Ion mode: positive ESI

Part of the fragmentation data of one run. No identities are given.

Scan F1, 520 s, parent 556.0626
|mz|Relative|
|---:|---:|
|505.339|33|
|447.292|57|
|389.252|27|
|233.174|37|
|215.150|33|
|186.126|61|
|175.132|27|
|166.129|35|
|137.107|46|
|117.090|58|
|115.075|28|
|108.085|100|
|99.080|38|
|81.029|33|

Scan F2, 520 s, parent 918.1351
|mz|Relative|
|---:|---:|
|918.133|100|
|916.155|10|
|915.656|14|
|915.153|15|
|844.586|3|
|349.261|2|
|291.216|4|
|262.199|1|
|233.176|4|
|186.126|1|
|175.133|4|
|117.090|5|
|115.073|2|
|87.043|2|

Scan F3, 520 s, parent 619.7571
|mz|Relative|
|---:|---:|
|619.750|100|
|558.017|30|
|540.005|67|
|477.988|23|
|475.993|23|
|455.984|18|
|413.977|16|
|393.969|23|
|331.954|20|
|289.943|18|
|274.932|15|
|269.937|18|
|245.938|25|
|227.926|16|

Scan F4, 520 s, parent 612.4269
|mz|Relative|
|---:|---:|
|563.381|32|
|505.336|31|
|244.165|42|
|233.174|43|
|175.133|63|
|166.128|33|
|157.118|37|
|137.104|35|
|117.090|100|
|108.086|49|
|101.095|43|
|99.078|50|
|87.044|45|
|81.029|34|

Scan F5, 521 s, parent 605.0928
|mz|Relative|
|---:|---:|
|563.379|26|
|505.335|38|
|371.244|26|
|233.175|34|
|215.147|42|
|195.806|24|
|195.150|32|
|175.134|76|
|166.127|62|
|137.108|45|
|117.090|74|
|115.075|46|
|108.085|100|
|81.030|31|

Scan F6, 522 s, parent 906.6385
|mz|Relative|
|---:|---:|
|903.108|50|
|902.617|41|
|621.413|48|
|447.297|46|
|302.207|58|
|273.188|62|
|244.168|80|
|175.132|75|
|157.123|49|
|117.090|100|
|115.076|46|
|101.096|50|
|99.080|53|
|87.043|41|

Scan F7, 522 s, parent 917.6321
|mz|Relative|
|---:|---:|
|917.632|100|
|915.655|10|
|915.149|7|
|914.656|1|
|845.080|1|
|844.577|2|
|447.289|2|
|389.258|1|
|291.216|1|
|233.176|2|
|175.136|1|
|157.123|1|
|117.088|1|
|99.079|1|

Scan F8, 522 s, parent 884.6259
|mz|Relative|
|---:|---:|
|882.638|68|
|882.106|44|
|881.635|100|
|881.093|87|
|880.593|57|
|737.500|63|
|679.463|49|
|621.420|53|
|563.377|46|
|505.337|55|
|447.295|52|
|244.167|65|
|215.149|45|
|117.090|63|

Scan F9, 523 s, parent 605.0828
|mz|Relative|
|---:|---:|
|603.431|34|
|505.333|37|
|447.298|28|
|244.166|28|
|233.175|49|
|215.151|40|
|195.150|36|
|186.123|39|
|175.134|44|
|137.106|44|
|117.089|56|
|115.076|33|
|108.085|100|
|99.080|38|

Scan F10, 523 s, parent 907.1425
|mz|Relative|
|---:|---:|
|903.607|72|
|563.377|61|
|505.335|47|
|302.208|74|
|273.187|91|
|266.178|48|
|244.170|75|
|215.142|56|
|206.141|46|
|186.124|49|
|175.133|100|
|157.122|56|
|117.091|77|
|99.080|62|

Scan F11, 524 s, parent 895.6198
|mz|Relative|
|---:|---:|
|895.617|100|
|893.642|15|
|893.142|9|
|737.508|2|
|621.418|1|
|563.377|2|
|291.216|2|
|233.176|3|
|175.133|3|
|157.122|2|
|117.090|2|
|115.074|2|
|101.095|1|
|99.080|2|

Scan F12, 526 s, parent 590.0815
|mz|Relative|
|---:|---:|
|563.369|31|
|447.289|33|
|233.176|27|
|195.804|45|
|195.150|29|
|186.124|55|
|175.133|67|
|166.126|30|
|137.106|43|
|117.091|100|
|115.076|36|
|108.085|70|
|87.043|33|
|81.030|38|

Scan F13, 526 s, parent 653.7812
|mz|Relative|
|---:|---:|
|653.774|100|
|447.291|6|
|411.367|7|
|233.178|10|
|224.169|4|
|175.134|12|
|166.128|7|
|157.123|5|
|137.106|11|
|117.089|15|
|108.085|13|
|99.081|7|
|87.043|6|
|81.030|6|

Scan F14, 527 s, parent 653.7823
|mz|Relative|
|---:|---:|
|651.430|27|
|447.289|22|
|389.252|21|
|301.198|18|
|281.855|18|
|233.177|47|
|175.132|70|
|157.121|44|
|137.106|39|
|117.091|100|
|115.074|33|
|108.085|65|
|99.080|46|
|87.043|38|

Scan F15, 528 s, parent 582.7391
|mz|Relative|
|---:|---:|
|447.294|32|
|389.248|26|
|380.245|30|
|273.188|34|
|244.167|29|
|233.174|36|
|215.145|41|
|186.124|53|
|175.133|51|
|166.127|30|
|137.106|54|
|117.090|99|
|108.086|100|
|99.080|31|

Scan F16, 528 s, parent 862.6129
|mz|Relative|
|---:|---:|
|737.501|49|
|679.461|45|
|621.419|52|
|563.377|46|
|447.296|47|
|331.228|53|
|302.208|67|
|273.187|100|
|244.166|91|
|215.145|91|
|186.124|72|
|175.134|73|
|117.091|90|
|101.095|48|

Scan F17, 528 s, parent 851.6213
|mz|Relative|
|---:|---:|
|407.304|23|
|349.262|30|
|291.218|67|
|262.197|47|
|233.175|100|
|224.172|22|
|204.154|60|
|175.133|88|
|166.129|33|
|117.090|67|
|115.076|28|
|108.085|29|
|101.095|38|
|99.079|35|

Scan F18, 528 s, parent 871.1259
|mz|Relative|
|---:|---:|
|871.127|100|
|795.537|17|
|679.460|28|
|621.417|26|
|505.336|20|
|447.294|17|
|389.252|17|
|233.175|23|
|175.132|25|
|157.123|17|
|117.091|25|
|115.074|16|
|101.095|17|
|99.079|18|

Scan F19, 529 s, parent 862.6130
|mz|Relative|
|---:|---:|
|737.501|51|
|679.459|52|
|621.418|60|
|505.335|62|
|447.295|58|
|331.227|44|
|302.209|77|
|273.189|100|
|244.165|97|
|233.176|51|
|215.145|89|
|186.125|63|
|175.134|68|
|117.090|84|

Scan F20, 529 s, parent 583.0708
|mz|Relative|
|---:|---:|
|467.305|34|
|411.361|100|
|409.269|35|
|389.253|55|
|273.185|52|
|247.830|58|
|244.168|34|
|215.146|36|
|186.124|46|
|175.134|47|
|117.091|64|
|115.074|33|
|108.084|48|
|81.030|37|

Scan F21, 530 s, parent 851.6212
|mz|Relative|
|---:|---:|
|349.257|23|
|291.216|66|
|262.197|60|
|233.176|100|
|204.155|42|
|175.134|94|
|166.128|33|
|157.121|26|
|137.106|30|
|117.091|65|
|115.075|33|
|108.085|26|
|101.095|25|
|99.080|34|

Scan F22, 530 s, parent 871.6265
|mz|Relative|
|---:|---:|
|871.626|100|
|870.121|22|
|853.586|16|
|795.538|22|
|737.503|20|
|679.461|36|
|621.422|36|
|563.376|29|
|505.336|31|
|447.293|30|
|389.254|14|
|302.206|13|
|175.134|16|
|117.090|24|

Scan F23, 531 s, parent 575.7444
|mz|Relative|
|---:|---:|
|447.293|36|
|389.249|47|
|233.174|55|
|215.152|66|
|195.805|44|
|195.149|71|
|186.125|41|
|175.134|62|
|166.128|40|
|137.106|57|
|117.090|90|
|115.075|41|
|108.086|100|
|81.029|38|

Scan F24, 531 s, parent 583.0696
|mz|Relative|
|---:|---:|
|505.335|55|
|447.297|75|
|438.290|74|
|390.254|43|
|389.252|49|
|380.246|45|
|248.167|51|
|247.830|45|
|244.165|56|
|215.147|42|
|186.124|67|
|175.133|100|
|117.090|65|
|81.029|60|

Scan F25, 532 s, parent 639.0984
|mz|Relative|
|---:|---:|
|639.098|100|
|505.331|3|
|447.294|3|
|233.176|6|
|215.145|4|
|186.124|5|
|175.134|7|
|166.128|4|
|157.122|4|
|137.106|7|
|117.090|9|
|108.085|6|
|87.044|4|
|81.030|5|

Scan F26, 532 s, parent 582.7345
|mz|Relative|
|---:|---:|
|447.295|100|
|438.291|60|
|409.265|70|
|371.242|54|
|313.196|48|
|302.207|53|
|273.189|55|
|248.163|50|
|247.832|70|
|233.173|50|
|228.815|48|
|215.147|50|
|117.092|100|
|81.029|64|

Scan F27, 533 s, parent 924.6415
|mz|Relative|
|---:|---:|
|924.639|100|
|923.011|3|
|922.662|14|
|922.154|8|
|922.011|9|
|723.480|2|
|291.219|3|
|262.195|2|
|233.177|4|
|175.134|6|
|117.091|4|
|115.075|3|
|108.086|2|
|87.043|2|

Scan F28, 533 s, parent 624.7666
|mz|Relative|
|---:|---:|
|623.032|18|
|622.029|100|
|558.016|3|
|540.006|8|
|477.990|3|
|475.993|3|
|455.987|2|
|413.978|2|
|393.972|3|
|331.955|2|
|269.936|3|
|245.937|3|
|227.927|2|
|117.091|2|

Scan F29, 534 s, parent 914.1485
|mz|Relative|
|---:|---:|
|911.629|44|
|910.114|50|
|795.548|62|
|679.464|64|
|621.418|61|
|563.376|64|
|505.334|50|
|447.293|61|
|302.203|43|
|273.188|81|
|266.181|49|
|175.134|77|
|117.091|100|
|101.096|69|

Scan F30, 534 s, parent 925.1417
|mz|Relative|
|---:|---:|
|925.140|100|
|923.628|9|
|923.164|7|
|923.018|2|
|922.663|9|
|922.163|8|
|922.011|8|
|795.540|2|
|262.195|1|
|233.176|3|
|175.134|2|
|157.124|1|
|117.090|2|
|99.079|1|
